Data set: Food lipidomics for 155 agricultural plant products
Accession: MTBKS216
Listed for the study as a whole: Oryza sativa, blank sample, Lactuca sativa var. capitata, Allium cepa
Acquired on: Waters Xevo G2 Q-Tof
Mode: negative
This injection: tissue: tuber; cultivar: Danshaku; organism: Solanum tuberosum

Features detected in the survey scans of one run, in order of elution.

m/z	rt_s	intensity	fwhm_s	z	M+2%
106.041	87	2.0e2	1	-	-
293.216	87	3.0e2	1	-	-
178.978	87	2.1e2	3	-	-
206.975	87	2.0e2	2	-	-
199.804	87	4.5e2	3	-	-
144.881	88	3.9e2	1	-	-
303.942	88	1.8e2	3	-	-
136.054	89	2.9e2	1	-	-
263.890	89	2.7e2	2	-	-
199.807	89	2.4e2	1	-	-
341.049	89	1.4e2	2	-	-
303.936	89	1.7e2	1	-	-
144.023	90	1.5e2	2	-	-
125.875	90	1.2e2	3	-	-
255.824	90	3.5e2	2	-	-
187.863	91	2.2e2	4	-	-
121.037	91	1.6e2	2	-	-
116.024	91	1.1e2	1	-	-
109.040	91	4.9e2	5	-	-
142.883	91	3.1e2	1	-	-
299.003	91	1.4e2	3	-	-
199.808	91	1.8e2	2	-	-
123.060	91	1.1e2	2	-	-
134.868	91	1.4e2	2	-	-
143.868	92	1.4e2	2	-	-
220.856	92	1.2e2	2	-	-
324.713	92	2.2e2	3	-	-
723.370	92	1.7e2	2	-	-
223.841	92	3.2e2	2	-	-
257.825	92	2.8e2	2	-	-
158.977	93	4.1e2	2	-	-
322.710	93	3.7e2	2	-	-
101.937	93	1.2e2	3	-	-
130.041	93	1.7e2	3	-	-
320.713	93	2.7e2	2	-	-
243.900	93	1.8e2	2	-	-
257.820	93	4.9e2	3	-	-
320.717	93	3.5e2	5	-	-
324.717	94	3.2e2	1	-	-
318.723	94	2.2e2	1	-	-
189.854	94	1.1e2	2	-	-
299.208	94	2.1e2	2	-	-
106.042	94	2.0e2	4	-	-
159.979	95	3.4e2	2	-	-
299.871	95	2.3e2	2	-	-
141.017	95	1.5e2	2	-	-
341.909	95	1.4e2	3	-	-
261.897	95	3.8e2	2	-	-
299.203	95	2.6e2	3	-	-
134.037	95	2.0e2	3	-	-
220.844	95	1.6e2	3	-	-
160.850	95	1.2e2	2	-	-
125.870	95	1.2e2	3	-	-
263.894	96	2.4e2	3	-	-
158.974	96	2.8e2	3	-	-
144.882	96	1.8e2	2	-	-
144.925	96	1.5e2	1	-	-
206.973	96	1.3e2	1	-	-
141.869	97	2.0e2	3	-	-
477.291	97	1.5e2	3	-	-
303.939	97	2.3e2	3	-	-
169.876	97	1.2e2	1	-	-
160.843	97	3.2e2	3	-	-
210.951	98	2.5e2	2	-	-
320.718	98	3.7e2	4	-	-
162.843	98	2.9e2	2	-	-
101.933	98	1.4e2	2	-	-
187.859	98	4.4e2	3	-	-
121.041	98	1.6e2	1	-	-
564.326	99	4.6e2	3	-	-
195.810	99	3.8e2	7	-	-
109.041	99	3.4e2	2	-	-
305.938	99	1.5e2	2	-	-
160.839	99	1.9e2	2	-	-
261.893	100	4.2e2	2	-	-
158.974	100	3.5e2	2	-	-
106.044	100	4.5e2	2	-	-
186.857	100	1.1e2	2	-	-
199.806	101	2.4e2	5	-	-
210.947	101	1.9e2	3	-	-
125.873	101	1.0e2	2	-	-
324.715	102	3.8e2	1	-	-
168.888	102	1.9e2	4	-	-
182.839	102	1.7e2	4	-	-
148.049	102	1.2e2	3	-	-
199.803	103	2.4e2	1	-	-
142.884	103	2.2e2	1	-	-
197.810	103	4.6e2	4	-	-
144.882	103	3.4e2	4	-	-
121.034	103	2.0e2	2	-	-
109.040	103	4.7e2	4	-	-
195.812	103	4.6e2	2	-	-
303.935	104	2.9e2	2	-	-
477.280	104	1.5e2	3	-	-
189.857	105	1.8e2	2	-	-
136.049	105	1.2e2	3	-	-
106.042	105	1.2e2	2	-	-
137.037	105	1.0e2	3	-	-
299.872	106	2.0e2	2	-	-
320.715	106	4.6e2	5	-	-
130.043	106	2.0e2	7	-	-
134.030	106	1.6e2	3	-	-
181.840	106	9.8e1	2	-	-
261.896	106	4.6e2	5	-	-
134.866	106	2.6e2	2	-	-
318.721	106	1.9e2	3	-	-
167.880	106	1.2e2	5	-	-
339.199	107	3.4e2	2	-	-
153.869	107	1.9e2	3	-	-
191.021	107	1.1e2	5	-	-
200.860	108	1.2e2	3	-	-
210.948	108	1.9e2	5	-	-
187.861	108	1.6e2	6	-	-
297.872	109	3.7e2	4	-	-
223.836	109	1.4e2	4	-	-
561.327	110	2.5e2	4	-	-
121.040	110	1.3e2	5	-	-
187.943	110	2.0e2	2	-	-
428.628	110	1.2e2	3	-	-
142.884	111	2.0e2	5	-	-
299.198	111	1.5e2	4	-	-
339.205	111	1.4e2	2	-	-
191.017	111	1.8e2	2	-	-
148.053	111	1.4e2	2	-	-
324.712	112	2.2e2	4	-	-
261.896	112	2.3e2	1	-	-
141.867	112	1.7e2	1	-	-
178.977	112	1.0e2	2	-	-
160.841	112	2.5e2	4	-	-
322.714	112	3.0e2	4	-	-
107.023	112	1.2e2	1	-	-
255.812	113	1.1e2	2	-	-
305.939	113	2.6e2	2	-	-
255.827	113	4.1e2	3	-	-
158.976	113	3.2e2	3	-	-
320.716	114	4.0e2	3	-	-
187.861	114	2.2e2	2	-	-
162.843	114	2.6e2	2	-	-
144.881	114	2.2e2	3	-	-
125.868	114	1.6e2	4	-	-
134.893	115	1.0e2	2	-	-
197.811	115	4.2e2	2	-	-
259.818	115	1.8e2	2	-	-
146.968	115	1.0e2	2	-	-
351.222	116	1.4e2	2	-	-
261.890	116	4.3e2	5	-	-
132.869	117	1.6e2	2	-	-
134.036	117	1.4e2	2	-	-
199.801	117	5.0e2	3	-	-
146.940	117	1.6e2	2	-	-
297.870	118	2.6e2	1	-	-
182.840	118	1.8e2	2	-	-
123.058	118	1.1e2	3	-	-
148.051	118	1.4e2	3	-	-
136.053	118	1.4e2	5	-	-
158.974	118	3.4e2	2	-	-
222.841	118	1.4e2	3	-	-
243.901	119	3.9e2	5	-	-
101.934	119	3.6e2	2	-	-
107.026	119	2.4e2	4	-	-
162.841	119	4.0e2	2	-	-
199.809	119	2.6e2	2	-	-
121.044	119	1.3e2	2	-	-
160.843	119	2.3e2	1	-	-
118.923	120	1.5e2	3	-	-
322.712	120	4.3e2	3	-	-
222.837	121	1.8e2	3	-	-
189.855	121	1.3e2	2	-	-
341.917	121	1.4e2	2	-	-
210.951	121	2.0e2	4	-	-
299.862	121	1.6e2	3	-	-
144.922	122	3.1e2	3	-	-
168.888	122	1.2e2	4	-	-
162.839	122	2.4e2	4	-	-
130.042	122	1.8e2	2	-	-
146.962	122	1.4e2	3	-	-
324.717	123	1.8e2	5	-	-
303.940	123	1.9e2	3	-	-
118.924	123	1.8e2	3	-	-
195.809	124	3.4e2	2	-	-
223.837	124	2.6e2	4	-	-
121.040	124	1.9e2	1	-	-
164.831	124	1.0e2	1	-	-
220.846	124	2.4e2	3	-	-
167.876	124	9.8e1	3	-	-
255.822	125	3.5e2	2	-	-
243.901	125	2.5e2	6	-	-
158.974	125	3.4e2	2	-	-
297.870	125	2.3e2	5	-	-
107.027	125	1.9e2	1	-	-
144.924	125	2.9e2	2	-	-
199.805	126	3.6e2	3	-	-
257.817	126	2.9e2	4	-	-
144.882	126	2.4e2	3	-	-
123.053	126	1.2e2	4	-	-
146.969	126	1.3e2	2	-	-
695.462	126	1.3e2	2	-	-
299.868	127	2.7e2	3	-	-
222.841	127	1.8e2	3	-	-
199.806	127	4.0e2	2	-	-
